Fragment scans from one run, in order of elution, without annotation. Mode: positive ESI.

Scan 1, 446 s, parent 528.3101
(107.0490, 9438)
(109.1011, 1686)
(119.0854, 10000)
(121.0647, 1831)
(123.1167, 1361)
(133.1011, 1938)
(147.1167, 2054)
(171.1167, 1267)
(173.1323, 1672)
(229.1948, 3647)
(254.1171, 1763)
(255.1741, 5332)
(279.2103, 1519)
(335.2364, 2456)
(434.1955, 1836)
(482.3060, 1476)
(510.3012, 4390)
(528.3152, 5122)

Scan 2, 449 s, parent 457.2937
(57.0701, 2062)
(69.0699, 10000)
(81.0699, 3237)
(83.0855, 3804)
(93.0699, 1273)
(95.0855, 2634)
(107.0855, 1740)
(109.0648, 1549)
(109.1011, 1857)
(121.1012, 1630)
(123.1167, 2372)
(125.1324, 1692)
(137.1324, 1545)
(283.2412, 2332)
(313.2159, 2080)
(397.3113, 1421)
(439.2804, 2211)
(457.2907, 7368)

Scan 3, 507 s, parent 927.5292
(119.0854, 182)
(135.0803, 155)
(382.2516, 190)
(412.2263, 133)
(422.2834, 633)
(428.2580, 134)
(452.2571, 200)
(464.2572, 184)
(466.2743, 127)
(574.2799, 123)
(637.3043, 258)
(653.3356, 883)
(654.3406, 275)
(881.5232, 344)
(899.5311, 121)
(909.5178, 10000)
(910.5205, 3086)
(927.5278, 3892)

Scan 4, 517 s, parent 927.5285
(119.0853, 134)
(265.1093, 104)
(382.2520, 159)
(412.2271, 129)
(422.2834, 568)
(452.2582, 188)
(464.2581, 155)
(466.2721, 136)
(637.3032, 237)
(653.3355, 813)
(654.3395, 239)
(671.3477, 137)
(881.5214, 327)
(882.5279, 106)
(899.5345, 121)
(909.5179, 10000)
(910.5206, 3142)
(927.5280, 3564)

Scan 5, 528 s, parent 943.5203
(105.0697, 225)
(119.0855, 489)
(382.2522, 545)
(454.2744, 446)
(468.2933, 232)
(534.2630, 1017)
(669.3302, 894)
(670.3367, 242)
(687.3422, 331)
(762.4495, 1383)
(763.4521, 439)
(897.5217, 403)
(907.5015, 246)
(915.5297, 268)
(924.5331, 257)
(925.5134, 10000)
(926.5145, 3745)
(943.5216, 9292)

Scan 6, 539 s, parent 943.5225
(105.0698, 215)
(119.0854, 312)
(382.2518, 715)
(454.2737, 552)
(468.2899, 375)
(506.2691, 189)
(534.2631, 1617)
(535.2656, 277)
(536.2789, 273)
(669.3304, 761)
(762.4487, 1771)
(763.4523, 611)
(897.5186, 332)
(907.5033, 223)
(925.5132, 10000)
(926.5135, 4268)
(927.4987, 216)
(943.5219, 8916)

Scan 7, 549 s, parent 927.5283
(119.0853, 247)
(264.1017, 168)
(265.1086, 141)
(382.2516, 161)
(422.2831, 534)
(428.2574, 129)
(452.2569, 219)
(464.2568, 188)
(637.3032, 232)
(653.3354, 1158)
(654.3399, 406)
(671.3467, 394)
(881.5224, 369)
(882.5269, 152)
(899.5335, 273)
(909.5176, 10000)
(910.5205, 3660)
(927.5276, 3406)

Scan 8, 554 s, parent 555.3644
(71.0855, 57)
(163.1117, 89)
(181.1224, 51)
(190.1225, 152)
(208.1327, 98)
(236.1277, 776)
(246.0850, 58)
(254.1384, 698)
(273.1095, 1921)
(274.1128, 155)
(275.1251, 1757)
(276.1286, 127)
(291.1197, 83)
(314.1338, 69)
(366.2631, 68)
(391.2810, 122)
(555.3641, 10000)

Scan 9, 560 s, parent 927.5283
(119.0854, 237)
(264.1019, 178)
(358.0938, 185)
(452.2569, 184)
(463.1641, 161)
(479.1956, 190)
(637.3046, 182)
(653.3358, 1592)
(654.3404, 503)
(671.3464, 931)
(672.3494, 205)
(881.5226, 465)
(882.5270, 147)
(899.5330, 612)
(900.5361, 193)
(909.5177, 10000)
(910.5204, 3003)
(927.5278, 4302)

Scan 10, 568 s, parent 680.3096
(270.0420, 967)
(288.0522, 883)
(336.0757, 941)
(364.0706, 1164)
(412.1563, 3586)
(421.1416, 1296)
(438.1437, 2035)
(440.1888, 1000)
(442.2032, 918)
(447.1178, 984)
(465.1312, 10000)
(466.1340, 1361)
(483.2061, 892)
(485.2223, 831)
(609.2604, 8154)
(610.2639, 1517)
(637.2919, 2554)
(680.3063, 3652)

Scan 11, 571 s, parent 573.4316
(67.0542, 196)
(69.0699, 166)
(81.0698, 366)
(95.0854, 318)
(109.1010, 164)
(177.0880, 10000)
(178.0920, 328)
(193.1194, 318)
(207.0986, 5708)
(208.1019, 258)
(223.1298, 236)
(253.1404, 1460)
(277.2157, 393)
(283.1509, 1926)
(301.1615, 239)
(329.1926, 959)
(465.3539, 606)
(573.4257, 504)

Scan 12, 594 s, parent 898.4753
(398.1408, 8511)
(412.1577, 7510)
(416.1514, 2483)
(451.1150, 2678)
(470.1978, 8823)
(484.2136, 8560)
(487.2012, 3142)
(488.2088, 5601)
(501.2169, 3037)
(502.2248, 5503)
(511.2256, 3745)
(525.2397, 3589)
(683.2967, 3965)
(755.3677, 3191)
(827.4269, 8589)
(828.4290, 2871)
(855.4572, 3308)
(898.4732, 10000)

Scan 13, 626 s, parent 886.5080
(69.0335, 297)
(81.0334, 244)
(91.0541, 240)
(99.0439, 230)
(111.0439, 464)
(119.0854, 10000)
(120.0887, 838)
(129.0544, 380)
(133.0646, 693)
(135.0802, 459)
(229.0011, 669)
(265.0735, 235)
(281.0681, 244)
(297.0625, 223)
(413.2163, 327)
(427.2505, 3291)
(428.2525, 1218)
(429.2501, 360)

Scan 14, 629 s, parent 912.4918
(410.1408, 1967)
(412.1564, 8188)
(430.1667, 3428)
(440.1878, 1422)
(453.1834, 1384)
(465.1311, 1528)
(483.2058, 1609)
(484.2138, 10000)
(485.2195, 1946)
(501.2166, 4163)
(502.2242, 6387)
(525.2405, 4912)
(697.3122, 2126)
(769.3837, 1703)
(841.4417, 5610)
(842.4443, 1882)
(869.4741, 2064)
(912.4919, 6167)

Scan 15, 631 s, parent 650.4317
(57.0701, 928)
(69.0698, 326)
(81.0697, 341)
(95.0853, 256)
(319.2260, 2103)
(327.0776, 1171)
(337.2739, 288)
(351.2524, 400)
(383.1398, 3826)
(384.1418, 487)
(439.2023, 6357)
(440.2067, 932)
(495.2654, 10000)
(496.2686, 1810)
(551.3281, 6001)
(552.3317, 1263)
(607.3900, 4529)
(608.3945, 1161)

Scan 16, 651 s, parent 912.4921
(410.1403, 2229)
(412.1561, 9072)
(412.2805, 1393)
(413.1600, 1398)
(430.1666, 3081)
(440.1879, 1528)
(465.1312, 1743)
(484.2135, 10000)
(485.2189, 1879)
(501.2165, 3616)
(502.2239, 6567)
(525.2400, 4392)
(697.3115, 2021)
(769.3842, 1515)
(841.4410, 4890)
(842.4449, 1509)
(869.4735, 1893)
(912.4919, 5459)

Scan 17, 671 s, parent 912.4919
(410.1408, 2583)
(412.1563, 8364)
(412.2810, 1512)
(413.1602, 1614)
(430.1668, 2805)
(440.1878, 1587)
(465.1301, 1641)
(484.2138, 10000)
(485.2188, 2107)
(501.2164, 2983)
(502.2240, 5361)
(525.2402, 4114)
(697.3149, 2064)
(769.3814, 1697)
(841.4408, 4207)
(842.4452, 1865)
(869.4746, 1749)
(912.4926, 5322)

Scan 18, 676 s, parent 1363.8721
(236.0879, 256)
(412.1563, 1251)
(430.1673, 370)
(453.1808, 246)
(484.2144, 1587)
(485.2190, 345)
(501.2193, 314)
(502.2244, 1008)
(525.2404, 536)
(609.2962, 246)
(697.3096, 467)
(701.4072, 10000)
(702.4104, 1605)
(769.3838, 472)
(841.4399, 764)
(869.4733, 351)
(912.4935, 691)
(935.4906, 301)

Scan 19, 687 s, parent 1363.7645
(236.0889, 496)
(410.1394, 583)
(412.1562, 2913)
(430.1668, 857)
(440.1880, 573)
(465.1311, 612)
(484.2136, 3362)
(501.2170, 650)
(502.2241, 1942)
(525.2403, 1353)
(607.2437, 562)
(697.3116, 859)
(769.3849, 832)
(841.4416, 1650)
(869.4727, 642)
(912.4919, 1501)
(935.4822, 635)
(1363.7660, 10000)

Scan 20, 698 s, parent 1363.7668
(236.0891, 780)
(410.1396, 743)
(412.1561, 3755)
(430.1666, 1202)
(465.1308, 786)
(484.2136, 4482)
(501.2170, 1173)
(502.2240, 3215)
(525.2404, 2249)
(607.2441, 777)
(697.3120, 1738)
(769.3840, 2010)
(823.4308, 724)
(841.4413, 2808)
(869.4729, 1273)
(912.4922, 1876)
(935.4811, 891)
(1363.7664, 10000)

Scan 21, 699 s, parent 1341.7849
(410.1399, 1072)
(412.1561, 4270)
(413.1595, 1053)
(430.1661, 1639)
(483.2061, 1049)
(484.2133, 4907)
(485.2177, 1710)
(501.2167, 2291)
(502.2235, 3811)
(525.2401, 2346)
(697.3120, 1599)
(769.3834, 1665)
(841.4414, 4336)
(842.4456, 2390)
(869.4734, 1501)
(894.4844, 1008)
(912.4921, 10000)
(913.4951, 6841)

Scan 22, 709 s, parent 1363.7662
(236.0889, 573)
(410.1398, 640)
(412.1561, 2961)
(430.1667, 961)
(440.1877, 553)
(465.1309, 711)
(484.2136, 3801)
(501.2172, 843)
(502.2240, 2375)
(525.2405, 1536)
(607.2448, 609)
(697.3118, 1153)
(769.3837, 1266)
(841.4410, 1932)
(869.4740, 900)
(912.4920, 1840)
(935.4822, 674)
(1363.7664, 10000)

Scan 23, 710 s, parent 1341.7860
(410.1400, 1375)
(412.1564, 5928)
(413.1600, 1594)
(430.1666, 1813)
(484.2133, 7114)
(485.2187, 1672)
(501.2168, 2942)
(502.2236, 5430)
(503.2278, 1410)
(525.2397, 3425)
(697.3112, 1639)
(769.3872, 2296)
(770.3873, 1436)
(841.4408, 4700)
(842.4446, 2489)
(869.4745, 1541)
(912.4918, 10000)
(913.4947, 7217)

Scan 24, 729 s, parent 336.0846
(187.9850, 869)
(211.0009, 927)
(229.9591, 10000)
(232.8703, 1683)
(233.9903, 1351)
(238.9956, 3042)
(257.0063, 956)
(271.8690, 840)
(272.8653, 1567)
(280.0225, 672)
(289.8792, 1001)
(290.0530, 714)
(290.8755, 1992)
(295.0581, 2220)
(295.8807, 944)
(313.0688, 3787)
(313.8915, 970)
(336.0847, 3635)

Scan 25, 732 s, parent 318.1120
(60.0446, 1094)
(123.1167, 461)
(229.0741, 303)
(236.0578, 526)
(244.8591, 310)
(254.0694, 1177)
(254.8441, 392)
(272.0803, 10000)
(272.8544, 948)
(273.0839, 725)
(277.0861, 884)
(290.0907, 2861)
(295.0961, 3789)
(295.8685, 319)
(296.0999, 280)
(300.2894, 274)
(313.1068, 370)
(318.1126, 1072)

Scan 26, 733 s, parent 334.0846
(158.9736, 1052)
(176.9841, 538)
(181.9896, 267)
(224.0358, 213)
(252.0306, 672)
(269.0455, 206)
(270.0418, 7017)
(271.0446, 419)
(287.0560, 520)
(288.0524, 7603)
(289.0555, 612)
(292.0621, 289)
(293.0577, 10000)
(294.0605, 898)
(310.0712, 240)
(311.0682, 2386)
(312.0706, 264)
(334.0841, 4260)

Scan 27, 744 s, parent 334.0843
(158.9737, 1167)
(167.9740, 125)
(176.9843, 536)
(181.9896, 137)
(224.0364, 202)
(252.0307, 787)
(269.0103, 149)
(270.0420, 7847)
(271.0445, 618)
(287.0562, 162)
(288.0525, 7905)
(289.0556, 559)
(293.0578, 10000)
(294.0611, 884)
(311.0684, 2595)
(312.0710, 212)
(334.0843, 1919)

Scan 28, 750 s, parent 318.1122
(197.8906, 1592)
(198.8540, 789)
(214.8951, 809)
(215.9015, 1578)
(226.8491, 807)
(244.8596, 3579)
(253.8804, 4014)
(254.0694, 1240)
(254.8438, 3557)
(272.0802, 10000)
(272.8545, 9087)
(273.0836, 685)
(276.8972, 2844)
(277.8583, 692)
(278.0491, 779)
(290.0910, 3000)
(295.0955, 1632)
(295.8667, 1390)

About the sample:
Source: Alternaria
Acquired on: Q Exactive
Time: 3 weeks
Method: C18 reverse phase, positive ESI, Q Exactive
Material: fungal culture extract
Extract: ethyl acetate
Title: Chemical and Genetic Fungal Diversity
